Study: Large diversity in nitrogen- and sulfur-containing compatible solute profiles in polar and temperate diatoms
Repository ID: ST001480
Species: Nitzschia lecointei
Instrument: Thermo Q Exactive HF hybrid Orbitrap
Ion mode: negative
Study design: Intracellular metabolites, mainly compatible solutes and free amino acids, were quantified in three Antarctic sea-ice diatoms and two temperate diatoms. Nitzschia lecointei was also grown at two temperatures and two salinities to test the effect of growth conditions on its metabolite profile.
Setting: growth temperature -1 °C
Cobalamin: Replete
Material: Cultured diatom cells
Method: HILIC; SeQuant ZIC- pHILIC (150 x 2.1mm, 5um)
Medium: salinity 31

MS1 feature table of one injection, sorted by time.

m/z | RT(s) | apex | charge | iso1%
61.000 | 571 | 4.3e5 | - | -
335.034 | 571 | 4.3e5 | - | -
136.051 | 571 | 3.5e5 | - | -
136.862 | 571 | 3.4e5 | - | -
66.009 | 571 | 3.2e5 | - | -
134.035 | 571 | 3.1e5 | - | -
99.008 | 571 | 2.9e5 | - | -
237.124 | 571 | 2.7e5 | - | -
147.029 | 571 | 2.7e5 | - | -
170.832 | 571 | 2.3e5 | - | -
239.003 | 571 | 2.3e5 | - | -
257.939 | 571 | 2.3e5 | - | -
122.035 | 571 | 1.8e5 | - | -
67.018 | 571 | 1.7e5 | - | -
160.062 | 571 | 1.4e5 | - | -
185.082 | 571 | 1.2e5 | - | -
177.077 | 571 | 1.1e5 | - | -
172.062 | 571 | 1.1e5 | - | -
135.066 | 571 | 1.1e5 | - | -
202.073 | 571 | 1.0e5 | - | -
164.034 | 571 | 9.0e4 | - | -
140.046 | 571 | 8.8e4 | - | -
226.969 | 571 | 8.2e4 | - | -
201.077 | 571 | 7.5e4 | - | -
135.894 | 572 | 2.3e5 | - | -
168.835 | 572 | 1.5e5 | - | -
194.996 | 572 | 1.3e5 | - | -
116.024 | 572 | 1.1e5 | - | -
213.973 | 572 | 1.1e5 | - | -
161.083 | 572 | 9.0e4 | - | -
119.024 | 572 | 8.2e4 | - | -
216.089 | 572 | 7.7e4 | - | -
174.828 | 572 | 6.3e4 | - | -
83.013 | 572 | 5.4e4 | - | -
203.092 | 573 | 1.6e5 | - | -
161.045 | 573 | 1.2e5 | - | -
88.003 | 573 | 9.9e4 | - | -
92.959 | 573 | 8.2e4 | - | -
87.008 | 574 | 3.2e5 | - | -
225.017 | 574 | 1.9e5 | - | -
89.023 | 574 | 1.8e5 | - | -
490.059 | 574 | 1.2e5 | - | -
133.059 | 574 | 1.0e5 | - | -
183.067 | 574 | 9.0e4 | - | -
567.211 | 574 | 6.1e4 | - | -
379.985 | 574 | 5.8e4 | - | -
60.983 | 575 | 6.4e5 | - | -
131.035 | 575 | 3.9e5 | - | -
344.021 | 575 | 3.3e5 | - | -
331.025 | 575 | 2.4e5 | - | -
191.056 | 575 | 1.7e5 | - | -
346.045 | 575 | 1.6e5 | - | -
146.071 | 575 | 1.5e5 | - | -
187.062 | 575 | 1.2e5 | - | -
172.830 | 575 | 1.0e5 | - | -
121.099 | 575 | 1.0e5 | - | -
132.899 | 575 | 9.9e4 | - | -
645.084 | 575 | 9.8e4 | - | -
174.078 | 575 | 7.9e4 | - | -
136.891 | 576 | 6.6e5 | - | -
130.040 | 576 | 4.1e5 | - | -
120.056 | 576 | 3.9e5 | - | -
271.067 | 576 | 3.7e5 | - | -
171.067 | 576 | 3.4e5 | - | -
383.047 | 576 | 1.6e5 | - | -
145.051 | 577 | 6.2e5 | - | -
92.024 | 577 | 4.5e5 | - | -
159.067 | 577 | 3.9e5 | - | -
157.051 | 577 | 3.9e5 | - | -
163.062 | 577 | 3.2e5 | - | -
279.053 | 577 | 2.9e5 | - | -
107.024 | 577 | 2.7e5 | - | -
122.035 | 577 | 2.4e5 | - | -
65.997 | 577 | 2.2e5 | - | -
138.066 | 577 | 2.1e5 | - | -
175.062 | 577 | 2.1e5 | - | -
147.067 | 577 | 2.0e5 | - | -
114.019 | 577 | 1.7e5 | - | -
111.055 | 577 | 1.6e5 | - | -
162.066 | 577 | 1.6e5 | - | -
198.078 | 577 | 1.6e5 | - | -
60.978 | 577 | 1.4e5 | - | -
190.073 | 577 | 1.3e5 | - | -
96.056 | 577 | 1.1e5 | - | -
165.077 | 577 | 7.7e4 | - | -
313.024 | 578 | 1.8e5 | - | -
110.035 | 578 | 1.8e5 | - | -
72.992 | 578 | 1.3e5 | - | -
61.010 | 578 | 1.2e5 | - | -
357.016 | 579 | 2.3e5 | - | -
214.080 | 579 | 2.2e5 | - | -
124.051 | 579 | 2.0e5 | - | -
227.431 | 579 | 2.0e5 | - | -
189.077 | 579 | 1.7e5 | - | -
87.044 | 579 | 1.5e5 | - | -
173.046 | 579 | 1.3e5 | - | -
325.033 | 580 | 1.8e5 | - | -
346.872 | 580 | 1.5e5 | - | -
116.933 | 580 | 1.1e5 | - | -
95.975 | 582 | 7.0e5 | - | -
60.947 | 582 | 3.8e5 | - | -
188.995 | 582 | 3.2e5 | - | -
61.027 | 582 | 2.2e5 | - | -
117.018 | 582 | 1.8e5 | - | -
293.049 | 582 | 1.4e5 | - | -
166.054 | 583 | 7.0e5 | 1 | 15
157.011 | 583 | 1.3e5 | - | -
116.927 | 584 | 3.8e5 | - | -
220.007 | 584 | 1.7e5 | - | -
101.060 | 584 | 1.5e5 | - | -
161.045 | 584 | 9.4e4 | - | -
214.081 | 585 | 2.3e5 | - | -
123.901 | 586 | 2.1e5 | - | -
172.957 | 587 | 1.9e5 | - | -
61.009 | 588 | 1.5e5 | - | -
219.175 | 588 | 6.8e4 | - | -
208.934 | 589 | 1.3e5 | - | -
206.993 | 589 | 1.0e5 | - | -
116.927 | 590 | 5.0e5 | - | -
61.027 | 590 | 2.7e5 | - | -
60.869 | 591 | 5.2e5 | - | -
61.115 | 591 | 4.8e5 | - | -
120.056 | 591 | 3.9e5 | - | -
60.979 | 591 | 2.5e5 | - | -
173.082 | 591 | 2.2e5 | - | -
65.997 | 591 | 1.8e5 | - | -
129.091 | 591 | 1.1e5 | - | -
92.024 | 592 | 4.9e5 | - | -
65.013 | 592 | 4.2e5 | - | -
81.045 | 592 | 3.1e5 | - | -
86.024 | 592 | 2.8e5 | - | -
107.024 | 592 | 2.0e5 | - | -
227.427 | 592 | 1.8e5 | - | -
141.000 | 592 | 1.6e5 | - | -
207.051 | 592 | 1.2e5 | - | -
146.024 | 592 | 1.1e5 | - | -
190.073 | 592 | 1.1e5 | - | -
198.078 | 592 | 9.0e4 | - | -
96.056 | 592 | 8.9e4 | - | -
255.233 | 593 | 4.2e5 | 1 | 27
114.935 | 593 | 2.2e5 | - | -
157.123 | 593 | 2.0e5 | - | -
413.064 | 593 | 1.9e5 | - | -
267.025 | 594 | 6.9e5 | - | -
513.077 | 594 | 3.7e5 | - | -
96.008 | 594 | 1.6e5 | - | -
152.995 | 595 | 4.6e5 | - | -
437.070 | 595 | 3.0e5 | - | -
61.010 | 595 | 1.4e5 | - | -
78.958 | 596 | 2.5e5 | - | -
759.125 | 596 | 2.2e5 | - | -
114.935 | 596 | 2.1e5 | - | -
242.901 | 596 | 1.1e5 | - | -
344.969 | 597 | 6.8e5 | 1 | 25
267.013 | 597 | 3.3e5 | - | -
61.027 | 597 | 3.2e5 | - | -
61.036 | 597 | 2.4e5 | - | -
171.006 | 598 | 2.6e5 | - | -
214.081 | 598 | 2.2e5 | - | -
60.974 | 598 | 1.5e5 | - | -
60.957 | 600 | 3.0e5 | - | -
213.074 | 600 | 2.2e5 | - | -
88.003 | 600 | 1.3e5 | - | -
159.067 | 601 | 3.2e5 | - | -
625.135 | 601 | 1.8e5 | - | -
148.051 | 602 | 6.2e5 | - | -
136.051 | 602 | 5.7e5 | - | -
163.062 | 602 | 5.4e5 | - | -
171.067 | 602 | 5.3e5 | - | -
82.040 | 602 | 4.6e5 | - | -
134.035 | 602 | 4.5e5 | - | -
133.051 | 602 | 3.5e5 | - | -
122.035 | 602 | 3.3e5 | - | -
124.051 | 602 | 2.9e5 | - | -
110.035 | 602 | 2.7e5 | - | -
150.066 | 602 | 2.5e5 | - | -
172.957 | 602 | 2.2e5 | - | -
138.066 | 602 | 1.9e5 | - | -
125.899 | 602 | 1.0e5 | - | -
337.906 | 603 | 3.9e5 | - | -
161.045 | 603 | 1.1e5 | - | -
339.904 | 603 | 2.4e5 | - | -
61.009 | 603 | 1.7e5 | - | -
87.019 | 603 | 1.2e5 | - | -
124.006 | 604 | 3.4e5 | - | -
143.107 | 604 | 1.4e5 | - | -
339.034 | 604 | 1.1e5 | - | -
120.056 | 605 | 6.3e5 | - | -
131.035 | 605 | 5.0e5 | - | -
130.040 | 605 | 4.5e5 | - | -
186.078 | 605 | 3.2e5 | - | -
107.043 | 605 | 2.9e5 | - | -
136.032 | 605 | 2.9e5 | - | -
60.978 | 605 | 2.5e5 | - | -
84.008 | 605 | 1.6e5 | - | -
273.121 | 607 | 4.0e5 | - | -
60.979 | 607 | 2.5e5 | - | -
88.003 | 607 | 1.2e5 | - | -
123.055 | 608 | 3.8e5 | - | -
147.067 | 608 | 2.7e5 | - | -
